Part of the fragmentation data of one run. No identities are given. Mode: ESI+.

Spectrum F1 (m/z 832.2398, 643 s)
strong (>30%): 239.0953 299.0597 355.0682 356.0725
medium (5-30%): 163.1494 168.0660 169.0545 184.0708 205.1091 221.0818 221.1281 222.0875 225.0408 240.0948 248.2504 265.2717 281.0532 283.0449 287.8610 300.0692 329.9650 355.1333 357.0704 358.0652 359.0187 369.1367 415.0370 429.0977 503.1039 631.6202 632.6390 774.5087 827.7300 829.5734 829.6350 830.6166

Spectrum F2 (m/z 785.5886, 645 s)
strong (>30%): 146.9825 184.0743 785.5865
medium (5-30%): 86.0958 124.0569 185.0733 265.2741 467.2494 489.3610 573.3731 576.6002 577.5147 598.4925 599.4987 600.5013 723.4852 724.5018 725.5228 725.5697 726.5646 781.5686 782.5690 783.5698
weak (<5%): 120.9656 124.0865 138.9620 149.1312 173.1003 177.1644 186.0741 221.2289 243.2368 325.2054 464.3420 602.6299 643.5385

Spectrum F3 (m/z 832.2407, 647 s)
strong (>30%): 221.0847 239.0934 299.0616 300.0662 355.0690 356.0709 829.6164
medium (5-30%): 121.8461 166.9702 184.0727 223.0985 226.0447 233.0863 264.2672 275.1977 285.0093 295.1070 307.2776 311.9893 324.1488 348.9982 357.0654 358.0881 359.0368 415.0424 428.9655 467.4170 490.0673 503.0989 577.1517 589.5167 653.5356 762.5010 795.5671 829.5635 830.5637

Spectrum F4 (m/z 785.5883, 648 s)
strong (>30%): 184.0737 785.5906
medium (5-30%): 121.1011 124.1033 128.0832 146.9806 185.0770 264.2632 414.7369 470.4125 490.3552 527.3453 577.5128 599.5015 600.4946 723.4930 724.4924 725.5123 725.6078 782.5696 783.5632
weak (<5%): 81.1114 86.0947 124.9974 181.0485 238.2511 277.2226 313.2677 340.2998 369.3698 448.8117 455.3756 530.3441 619.5192 625.4250 725.5667

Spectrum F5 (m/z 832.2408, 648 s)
strong (>30%): 184.0764 299.0635 355.0695 771.6103
medium (5-30%): 81.0720 109.0796 146.9808 147.0699 151.0403 164.9035 169.0530 185.0801 221.0824 225.0414 239.0981 241.0916 257.1838 264.2749 281.0516 283.0483 297.1695 300.0617 356.0762 357.0721 371.0987 416.0317 429.0859 455.3247 475.0090 489.0566 504.1115 641.4445 649.6320 773.6296 829.5983 830.6226

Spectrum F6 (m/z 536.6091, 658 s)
strong (>30%): 281.3007 282.2816 536.6057
medium (5-30%): 97.1035 124.9373 135.1176 212.2417 216.9182 250.2526 252.7525 254.2488 254.2900 264.2755 270.3089 271.3295 277.2885 282.1558 283.2776 284.2865 299.3017 310.3071 337.0948 353.3560 363.7938 364.2489 394.2763 399.1740 399.3647 420.3297 422.2964 482.5328 492.5780 499.4401 502.4967 520.5424 534.5557

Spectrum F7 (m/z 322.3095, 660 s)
strong (>30%): 322.3094
medium (5-30%): 97.0510 98.0623 110.0606 124.0752 213.1283 219.1043 320.1749
weak (<5%): 60.9489 135.1519 163.0702 180.1370 181.1389 184.8957 188.0254 194.1253 194.1559 198.0194 201.0886 223.1897 225.0973 225.7808 226.1155 236.1972 238.1136 250.2111 252.1328 256.1543 264.1278 266.1703 281.1576 292.2646 293.1421 294.3482 303.1645

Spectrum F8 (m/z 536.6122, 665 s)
strong (>30%): 282.2786 536.6119
medium (5-30%): 82.0667 134.0154 135.0022 138.0542 174.0587 190.0567 223.1281 240.2634 252.2729 254.2849 255.2995 256.2633 262.8058 264.2655 265.2121 269.2969 281.2962 282.0259 283.2819 284.3508 299.2971 301.2941 309.3472 326.3210 401.7322 433.9779 460.3993 484.1441 492.5427 493.5496 520.5038 522.5313 533.4317 534.5669

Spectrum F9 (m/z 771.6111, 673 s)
strong (>30%): 184.0761 771.6198
medium (5-30%): 119.9931 120.9719 125.0959 133.0858 135.0884 154.0883 163.1174 177.1126 185.0785 195.0560 195.1045 227.1170 254.1403 265.2492 342.3180 355.2779 395.3266 478.7254 479.3693 481.3342 495.3868 497.3468 515.3253 515.3658 578.5378 579.5232 626.5156 627.5408 646.5312 695.5789 697.4728 704.4515 730.9874 769.5853

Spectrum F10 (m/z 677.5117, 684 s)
strong (>30%): 677.5082
medium (5-30%): 99.0822 109.0754 158.7989 159.0269 190.0129 221.1755 261.1295 280.2776 283.2657 335.2217 340.8758 370.3524 383.3296 384.3458 396.4189 406.0227 414.9717 418.2827 435.2845 436.3000 455.3163 459.2355 513.4197 528.4826 536.5062 536.5790 538.5262 590.4761 620.5032 674.4905 674.5421 674.6487 675.4913 675.5291 675.6443

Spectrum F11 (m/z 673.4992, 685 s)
strong (>30%): 106.0550 109.1044 145.0578 149.1382 185.1313 189.0220 201.0863 233.1465 251.2298 284.2499 298.2737 299.1188 302.8157 323.8763 333.2045 348.2442 348.2923 349.2463 351.1398 351.2441 361.2239 371.2247 377.2931 389.2316 390.2997 395.2992 414.2957 435.2841 475.1363 535.5154 540.4118 590.4755 605.4673 613.3582 627.7083 673.5005

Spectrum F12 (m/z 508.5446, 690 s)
strong (>30%): 508.5522
medium (5-30%): 84.0903 102.0784 102.0925 107.0871 116.1046 125.0928 127.0390 207.1123 210.1443 210.9635 222.9851 236.2373 240.2618 256.2614 259.0324 262.9536 280.7582 284.2964 285.3232 286.3091 289.1943 338.1354 369.8163 395.2792 415.7935 439.3272 445.0539 450.3620 465.4066 466.5051 469.3763 492.5524 501.0224 505.8081

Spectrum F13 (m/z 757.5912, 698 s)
strong (>30%): 184.0746
medium (5-30%): 227.1264 697.4751 755.5881 757.5966
weak (<5%): 125.1421 141.0390 142.9482 146.9801 164.0090 170.1343 176.0605 177.0113 179.0589 183.9841 185.0728 254.0695 277.9915 311.2526 319.2325 327.2343 340.0070 357.3439 368.3397 379.8391 431.4314 501.1353 501.3654 504.3355 523.4822 535.3190 570.5117 573.3974 573.4865 754.6285 755.5516

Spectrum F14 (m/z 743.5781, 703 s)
strong (>30%): 264.2677 487.3359 743.5812
medium (5-30%): 158.0231 164.0061 169.0569 177.1087 191.1048 195.1012 207.1267 233.0251 238.1356 251.1590 255.2362 292.2687 298.0231 300.2854 306.2917 336.9159 384.9419 463.2224 467.3924 477.0143 546.5661 547.5239 550.5095 564.5267 577.5016 579.5240 603.5312 606.5524 683.4851 700.8688 705.6871 740.6527 741.5621

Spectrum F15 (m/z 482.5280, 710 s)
strong (>30%): 480.5516 482.5318
medium (5-30%): 85.0978 90.9760 118.0879 165.8850 170.1960 209.1686 210.0435 222.0570 226.2235 226.2517 228.2697 253.8248 254.2839 255.2903 257.3014 258.2748 259.2789 270.3185 282.2851 282.3226 284.3034 293.3128 338.3366 347.3504 352.3923 403.7262 422.3166 426.5018 436.4945 453.4808 454.3998 464.5043 465.5167 479.4876

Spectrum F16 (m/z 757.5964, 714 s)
strong (>30%): 184.0738 757.5967
medium (5-30%): 173.1553 181.0836 185.0753 189.1155 197.1235 205.1637 253.0775 299.0646 338.9962 339.2940 420.3227 441.2224 475.3347 480.3792 483.3726 502.3421 503.3712 577.5139 632.5153 755.5302
weak (<5%): 120.9657 164.0141 206.0758 240.2360 263.2402 278.2269 463.3349 469.4136 481.2145 481.3575 492.2220 549.4814 553.5140 599.4952

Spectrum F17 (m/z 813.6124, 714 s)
strong (>30%): 811.5855 813.6160
medium (5-30%): 97.0783 135.1179 138.1362 146.9825 153.1317 155.1753 179.1521 184.0730 184.1109 190.0187 211.2126 233.0772 239.0789 263.2318 264.2729 279.2191 283.2829 319.2198 401.3107 493.4046 494.3898 509.3972 510.4027 559.3943 576.4813 577.4966 603.3920 625.4510 690.6566 743.5606 751.5351 810.5161 810.6312 811.6446

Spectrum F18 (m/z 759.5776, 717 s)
strong (>30%): 184.0743 759.5883
medium (5-30%): 146.9835 167.0782 185.0771 211.0566 320.3025 505.3517 599.5080 697.4836 757.5943
weak (<5%): 76.0113 91.0541 124.9998 164.0091 181.0828 183.0593 234.1408 268.0039 325.2094 329.2367 335.2187 461.3261 475.3500 477.3655 549.4761 567.0983 590.3525 619.5095 637.0480 696.5831 698.4967 715.9708 719.4803 734.4767 756.5544

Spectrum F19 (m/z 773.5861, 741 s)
strong (>30%): 771.5702 771.6082 773.5845
medium (5-30%): 109.1019 124.0851 145.9985 161.0582 179.1244 195.0929 197.0788 263.9660 279.2341 280.2248 292.9614 301.2083 317.2057 414.1928 477.9684 491.3390 507.4846 510.5074 515.3754 533.3583 565.5243 577.4954 589.4847 599.5046 600.4989 604.5754 645.5918 705.6213 769.6010 770.5626 770.6008 771.7226 771.9711

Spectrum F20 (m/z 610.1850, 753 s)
strong (>30%): 239.0958 281.0510 285.0116 299.0617 355.0722 356.0729 357.0686
medium (5-30%): 74.0075 121.0206 134.0251 147.0652 150.0458 167.0565 168.0692 169.0594 221.0849 225.0434 240.0978 241.7826 266.9987 286.0114 287.0135 287.1172 300.0614 303.0191 326.9725 344.9806 355.1535 400.9865 415.0338 416.0367 417.0396 418.9956 420.0239 490.0546 606.5684

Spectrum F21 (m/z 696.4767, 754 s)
strong (>30%): 560.5010 561.5078
medium (5-30%): 107.0527 109.1028 112.0880 156.1205 160.0771 273.2563 275.0039 287.3564 292.0628 308.2654 311.3099 312.3027 312.3343 314.3893 350.1922 369.3483 416.1565 433.3254 435.3471 445.3206 463.4086 481.2982 492.6640 535.4029 555.4014 560.6184 562.5124 576.5826 586.6163 597.4944 601.5244 648.4589 651.5961 694.6331

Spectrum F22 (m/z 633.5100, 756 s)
strong (>30%): 633.5040
medium (5-30%): 161.1374 162.0471 216.8748 230.1519 255.0813 264.2745 265.2708 266.1392 266.2430 268.3163 288.1916 321.2744 342.0113 346.2743 355.2927 356.3075 414.3612 449.4402 458.4230 495.1857 514.5311 533.4671 545.1139 561.5025 562.4073 562.5048 563.5099 568.5714 575.3411 617.3936 630.5920 631.1312 631.3459 631.5387 631.5944

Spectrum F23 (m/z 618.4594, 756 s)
strong (>30%): 560.4991 561.4980 615.5864
medium (5-30%): 80.9514 147.0121 147.1182 177.1301 244.2298 278.7141 280.2560 328.0578 351.3302 357.0654 358.0615 358.2684 430.8611 440.1409 471.0035 506.1713 528.9489 552.5128 554.1260 554.5719 556.2853 560.3765 560.6118 561.2756 561.5809 562.5115 564.4212 597.6041 598.3964 601.5419 616.5138 616.5920

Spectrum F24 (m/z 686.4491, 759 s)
strong (>30%): 560.5037
medium (5-30%): 96.0821 133.0900 147.0511 148.0314 149.0393 163.1017 215.0726 226.9516 251.2325 284.9250 299.0787 305.2709 309.0334 312.1689 317.2091 319.2258 347.0779 380.8320 443.8155 478.4413 515.5223 520.5262 543.4543 557.3704 560.5920 561.5018 561.5923 562.5128 575.2942 617.5771 619.5372 642.6300 676.5105 684.6072 684.6627

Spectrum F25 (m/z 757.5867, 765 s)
strong (>30%): 184.0735 757.5854
medium (5-30%): 118.0857 127.0233 144.0789 145.0828 146.9819 150.0595 151.1085 174.1449 181.0829 181.1070 183.0641 184.1156 185.0761 185.1156 216.9240 250.1800 252.2658 291.1989 299.0605 388.8594 405.2733 475.3336 479.3743 501.3731 503.3269 551.5017 573.4817 613.4659 622.9854 634.6796 662.4659 704.6096 708.2711 755.5904

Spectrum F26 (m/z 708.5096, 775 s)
strong (>30%): 495.2638 551.3265 607.3860 608.3932 663.4511 664.4596
medium (5-30%): 122.9322 180.1746 281.7850 322.9930 383.1419 429.2361 465.3809 473.4216 493.3543 496.2711 496.3613 497.2874 497.3361 498.9999 551.4018 552.3320 592.5162 592.5500 593.5134 600.4880 608.4479 609.3998 611.4491 662.5223 665.4534 665.6317 705.5430 705.6813 706.5000 706.6744

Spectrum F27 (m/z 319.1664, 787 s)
strong (>30%): 213.1105 319.1678
medium (5-30%): 84.9511 118.0857 154.8455 184.8905 184.9797 186.1007 192.8563 195.1128 197.1031 200.1231 201.1255 211.1019 212.1024 214.1211 217.0702 219.1192 223.1008 231.1351 235.0989 237.1133 238.1034 238.1353 244.7576 246.0998 251.1240 260.1244 261.1146 278.1405 289.1198 294.0416 302.1515 303.1578 317.1497 317.1816

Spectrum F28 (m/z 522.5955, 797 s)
strong (>30%): 522.5961
medium (5-30%): 118.0835 147.0889 155.0112 175.0746 184.0720 191.0441 201.8703 212.9689 238.9365 238.9887 241.0676 242.9384 263.8696 265.1984 270.3147 276.9538 279.8294 281.0112 283.1847 289.1095 313.1831 321.2445 328.1432 330.9399 356.1671 360.8040 388.0598 390.8215 422.2262 444.1523 444.2194 453.9248 454.2298 478.1995 504.3691

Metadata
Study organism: Homo sapiens
Instrument: maXis
Preparation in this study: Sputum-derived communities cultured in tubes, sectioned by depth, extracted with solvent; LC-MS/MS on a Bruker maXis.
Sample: treatment: tobramycin; material: sputum culture section
Study: 3D WinCF Tubes
